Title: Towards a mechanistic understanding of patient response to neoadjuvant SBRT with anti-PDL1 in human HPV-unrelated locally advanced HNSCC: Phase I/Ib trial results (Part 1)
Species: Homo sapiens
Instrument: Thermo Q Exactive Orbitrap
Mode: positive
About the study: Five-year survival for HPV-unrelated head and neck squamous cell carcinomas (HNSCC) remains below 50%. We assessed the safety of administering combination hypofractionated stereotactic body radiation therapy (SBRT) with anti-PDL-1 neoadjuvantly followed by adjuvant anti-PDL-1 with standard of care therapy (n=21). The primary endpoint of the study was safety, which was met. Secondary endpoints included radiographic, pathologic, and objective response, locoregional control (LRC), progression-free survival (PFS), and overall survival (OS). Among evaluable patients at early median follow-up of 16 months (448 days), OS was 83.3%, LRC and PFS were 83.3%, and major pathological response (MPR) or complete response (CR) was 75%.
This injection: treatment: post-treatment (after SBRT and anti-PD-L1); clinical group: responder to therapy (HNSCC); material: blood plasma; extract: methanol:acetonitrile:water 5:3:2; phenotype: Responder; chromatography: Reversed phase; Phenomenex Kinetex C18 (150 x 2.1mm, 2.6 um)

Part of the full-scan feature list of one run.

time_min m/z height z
1.86 170.081 3.6e5 -
1.88 350.180 1.3e7 1
1.88 187.096 9.5e6 1
1.88 355.136 5.0e6 1
1.88 333.154 4.7e6 1
1.88 205.107 6.4e5 -
1.88 253.120 1.1e7 1
1.88 167.047 2.2e6 1
1.88 520.339 2.1e6 1
1.88 298.177 1.3e6 1
1.88 494.324 1.0e6 1
1.88 84.058 8.2e5 -
1.88 275.101 7.4e5 -
1.89 194.117 2.7e6 -
1.89 370.149 1.2e6 -
1.89 101.071 9.9e5 -
1.89 213.196 9.5e5 1
1.89 246.243 4.2e5 -
1.90 176.107 4.6e5 -
1.90 83.061 9.7e7 1
1.90 254.138 2.7e7 1
1.90 74.097 3.4e6 1
1.90 191.106 2.3e6 1
1.90 219.101 2.0e6 1
1.90 84.081 1.5e6 -
1.90 97.077 1.2e6 -
1.90 273.169 1.1e6 1
1.90 114.074 9.5e5 1
1.90 314.232 7.8e5 1
1.90 259.094 7.5e5 1
1.90 229.143 6.7e5 1
1.90 245.138 6.3e5 1
1.90 102.128 5.0e5 -
1.90 282.170 4.3e5 -
1.90 104.107 4.3e5 -
1.90 163.133 4.2e5 -
1.91 408.222 1.3e7 1
1.91 373.185 6.1e6 1
1.91 413.178 5.0e6 1
1.91 240.159 4.8e6 1
1.91 205.122 2.9e6 1
1.91 391.196 2.0e6 1
1.91 522.355 1.4e6 -
1.91 159.117 7.7e5 1
1.91 111.021 5.9e5 -
1.91 701.558 5.9e5 -
1.91 429.152 4.4e5 -
1.91 186.131 4.2e5 -
1.91 222.149 3.6e5 -
1.91 183.078 5.9e5 -
1.92 378.212 3.4e7 1
1.92 361.185 3.0e7 1
1.92 383.167 8.3e6 1
1.92 343.175 7.1e6 1
1.92 406.243 3.9e6 1
1.92 316.248 9.9e5 1
1.92 399.141 5.2e5 1
1.92 291.180 4.1e5 1
1.93 544.339 2.3e6 1
1.93 878.499 3.6e5 1
1.94 496.339 1.9e7 1
1.94 703.574 1.2e6 1
1.94 542.324 8.6e5 1
1.94 114.066 4.6e5 -
1.95 169.086 9.9e5 1
1.95 536.270 5.3e5 1
1.95 675.543 4.2e5 -
1.95 518.321 4.2e5 1
1.95 442.212 9.3e5 1
1.97 436.254 1.3e7 1
1.97 401.216 6.7e6 1
1.97 441.209 4.0e6 -
1.97 419.227 3.5e6 1
1.97 464.285 3.0e6 1
1.97 223.096 1.2e6 1
1.97 274.274 1.1e6 1
1.97 241.227 9.7e5 1
1.97 275.185 7.2e5 1
1.97 257.174 6.9e5 1
1.97 457.183 3.6e5 -
1.97 782.568 1.2e6 1
1.97 734.568 9.6e5 1
1.97 184.073 9.5e5 -
1.97 181.086 7.8e5 1
1.97 806.568 6.4e5 1
1.97 772.584 5.3e5 1
1.97 720.553 4.4e5 -
1.97 113.060 3.9e5 -
1.98 760.584 5.0e6 1
1.98 786.599 2.3e6 1
1.98 746.568 1.4e6 1
1.99 748.583 6.2e5 1
1.99 774.599 5.9e5 1
1.99 758.568 5.5e5 1
2.00 564.301 2.5e6 1
2.00 547.274 5.7e5 1
2.00 569.256 4.9e5 1
2.01 313.237 7.4e5 1
2.01 104.107 6.3e5 -
2.01 447.258 1.5e6 1
2.01 469.240 6.8e5 1
2.01 492.316 4.8e5 1
2.02 194.117 3.0e6 -
2.03 228.196 3.9e5 1
2.04 592.332 2.8e6 1
2.04 575.306 8.2e5 1
2.04 597.287 6.5e5 1
2.09 158.154 4.3e5 1
2.11 415.211 4.2e5 1
2.14 197.165 4.0e5 1
2.16 104.107 4.3e5 -
2.25 446.274 1.4e6 1
2.25 451.229 5.4e5 1
2.28 100.040 1.3e6 -
2.28 104.107 5.5e5 1
2.33 632.363 4.2e5 1
2.33 104.107 4.1e5 -
2.42 660.394 3.9e5 1
2.49 104.107 3.9e5 1
2.59 338.341 8.6e5 1
2.65 104.107 3.9e5 -
2.92 104.107 4.7e5 -
2.96 104.107 3.8e5 -
2.97 760.584 7.0e5 1
3.00 104.107 4.7e5 -
3.11 104.107 5.7e5 -
3.15 75.056 6.5e5 1
3.15 140.082 9.3e6 1
3.15 117.066 6.9e5 -
3.15 84.045 4.1e5 -
3.29 223.063 4.1e5 -
3.29 130.050 3.8e5 -
3.33 68.050 8.2e5 1
3.34 98.072 1.7e6 -
3.34 72.045 7.1e5 -
3.34 84.045 4.6e5 -
3.38 123.055 3.6e5 -
3.41 122.071 2.5e6 -
3.41 163.098 2.7e6 -
3.41 138.066 1.2e6 -
3.42 100.064 4.6e6 -
3.42 179.093 3.4e6 1
3.42 137.082 7.3e5 -
3.42 166.097 4.7e5 -
3.45 182.985 3.9e5 -
3.47 71.061 1.9e6 1
3.49 104.107 3.7e5 -
3.51 760.584 3.6e5 1
3.52 124.087 5.1e6 -
3.52 85.040 4.8e6 1
3.52 136.087 9.5e5 -
3.52 152.082 6.0e5 -
3.56 84.045 4.5e5 -
3.57 95.061 1.4e6 -
3.57 125.090 3.6e5 -
3.60 81.045 9.2e6 1
3.60 99.056 5.3e6 1
3.60 124.051 1.4e6 -
3.60 108.056 5.2e5 -
3.60 148.087 5.0e5 -
3.61 113.071 4.5e6 -
3.61 161.082 8.0e5 -
3.61 96.056 7.5e5 1
3.61 121.064 5.5e5 -
3.65 104.107 4.0e5 -
3.66 85.077 2.9e6 1
3.66 76.040 2.4e6 -
3.66 74.061 1.1e6 -
3.66 110.072 1.1e6 -
3.66 111.092 7.4e5 -
3.66 126.103 6.3e5 -
3.66 112.087 5.8e5 1
3.66 87.092 5.4e5 -
3.66 371.101 5.0e5 -
3.66 109.076 4.2e5 -
3.68 72.069 2.4e6 1
3.68 120.056 6.2e5 -
3.68 135.079 5.4e5 -
3.68 160.074 3.7e5 -
3.71 101.071 2.4e6 -
3.71 97.077 1.1e6 -
3.71 69.046 5.5e5 -
3.71 149.082 4.2e5 -
3.71 154.097 3.9e5 -
3.71 115.051 3.8e5 -
3.79 167.013 3.1e6 1
3.79 74.097 2.8e6 1
3.79 102.128 1.7e6 1
3.79 104.107 1.5e6 1
3.79 151.035 9.3e5 1
3.79 90.977 6.3e5 -
3.79 105.043 5.8e5 -
3.80 122.547 7.3e6 -
3.80 144.982 4.3e6 1
3.80 81.521 1.5e6 -
3.80 123.049 7.6e5 -
3.80 114.559 5.9e5 -
3.80 208.039 5.0e5 -
3.80 163.990 3.6e5 -
3.80 111.021 2.0e7 -
3.80 131.534 1.3e7 -
3.80 102.034 1.1e7 -
3.80 112.018 7.6e6 -
3.80 132.531 4.8e6 -
3.80 94.046 4.6e6 -
3.80 184.985 2.2e6 1
3.80 90.508 2.1e6 -
3.80 109.522 1.9e6 -
3.80 111.522 1.7e6 -
3.80 132.035 1.2e6 -
3.80 113.017 1.0e6 -
3.80 102.536 1.0e6 -
3.80 226.012 9.0e5 -
3.80 91.505 7.8e5 -
3.80 95.044 7.2e5 -
3.80 112.520 6.1e5 -
3.80 133.530 6.1e5 -
3.80 94.546 5.7e5 -
3.80 73.533 4.8e5 -
3.80 133.033 4.7e5 -
3.80 228.007 4.0e5 -
3.81 139.988 4.5e6 1
3.81 223.988 2.6e6 -
3.81 181.014 2.3e6 1
3.81 205.017 1.5e6 -
3.81 207.017 1.3e6 1
3.81 782.568 7.7e5 1
3.81 123.041 6.7e5 -
3.81 806.569 6.1e5 1
3.81 287.633 5.6e5 -
3.81 288.633 5.5e5 2
3.81 164.067 4.9e5 -
3.81 178.991 4.6e5 -
3.81 279.647 3.9e5 2
3.81 808.583 3.8e5 -
3.81 407.755 3.5e5 2
3.81 520.339 4.7e6 1
3.81 760.584 3.5e6 1
3.81 522.356 2.5e6 1
3.81 786.600 1.6e6 1
3.81 746.569 1.1e6 1
3.81 703.574 7.9e5 1
3.81 734.569 7.3e5 1
3.81 701.559 5.1e5 1
3.81 748.583 4.3e5 1
3.81 774.599 4.3e5 1
3.81 772.584 3.9e5 1
3.82 84.058 4.8e5 -
3.82 138.055 3.7e5 -
3.82 111.519 2.4e6 -
3.82 130.522 1.4e6 -
3.82 108.023 1.1e6 -
3.82 184.073 6.7e5 -
3.82 217.979 3.7e5 -
3.83 84.081 2.9e6 -
3.83 149.988 9.9e5 -
3.83 140.951 6.7e5 -
3.83 114.017 4.8e5 -
3.83 116.524 4.0e5 -
3.84 167.998 2.1e6 -
3.84 496.339 9.2e5 1
3.84 198.017 4.4e5 -
3.84 346.009 1.9e6 1
3.87 83.061 7.7e7 1
3.87 126.972 4.1e5 -
3.87 115.964 3.6e5 -
3.87 74.097 2.8e6 1
3.87 156.991 2.5e6 -
3.87 195.993 1.6e6 -
3.87 139.018 1.3e6 1
3.87 158.986 9.9e5 -
3.87 215.984 5.8e5 -
3.87 174.957 4.5e5 -
3.87 153.993 4.3e5 -
3.87 568.339 3.9e5 1
3.88 369.351 4.9e5 1
3.94 68.994 8.0e5 -
3.95 98.513 5.4e6 -
3.97 110.020 7.2e7 -
3.97 89.507 8.6e6 -
3.97 110.522 5.4e6 -
3.97 109.023 4.6e6 -
3.97 152.995 2.4e6 -
3.97 130.533 1.8e6 -
3.97 180.990 1.3e6 1
3.97 110.519 9.4e5 -
3.97 328.915 8.6e5 -
3.97 68.994 7.8e5 -
3.97 90.009 6.3e5 -
3.97 199.029 6.0e5 1
3.97 318.886 5.3e5 -
3.97 88.510 5.2e5 -
3.97 131.930 4.0e5 -
3.97 109.524 3.9e5 -
3.97 170.961 3.9e5 -
3.97 154.990 3.5e7 1
3.97 182.985 2.0e7 1
3.97 172.956 5.1e6 -
3.97 196.017 4.6e6 1
3.97 213.983 4.0e6 -
3.97 138.995 2.2e6 1
3.97 141.959 2.2e6 1
3.97 224.011 1.9e6 1
3.97 174.953 1.7e6 -
3.97 200.995 1.2e6 1
3.97 215.979 1.2e6 -
3.97 104.107 7.7e5 -
3.97 155.991 7.7e5 -
3.97 171.034 4.3e5 -
3.97 99.014 4.3e5 -
3.97 97.969 4.2e5 -
3.97 111.969 4.1e5 -
3.99 113.964 6.4e6 1
3.99 137.987 7.0e5 -
3.99 97.515 3.8e5 -
4.01 158.003 7.5e5 -
4.03 86.097 7.1e5 -
4.08 143.040 8.0e5 -
4.08 145.035 3.9e5 -
4.11 110.522 1.7e6 -
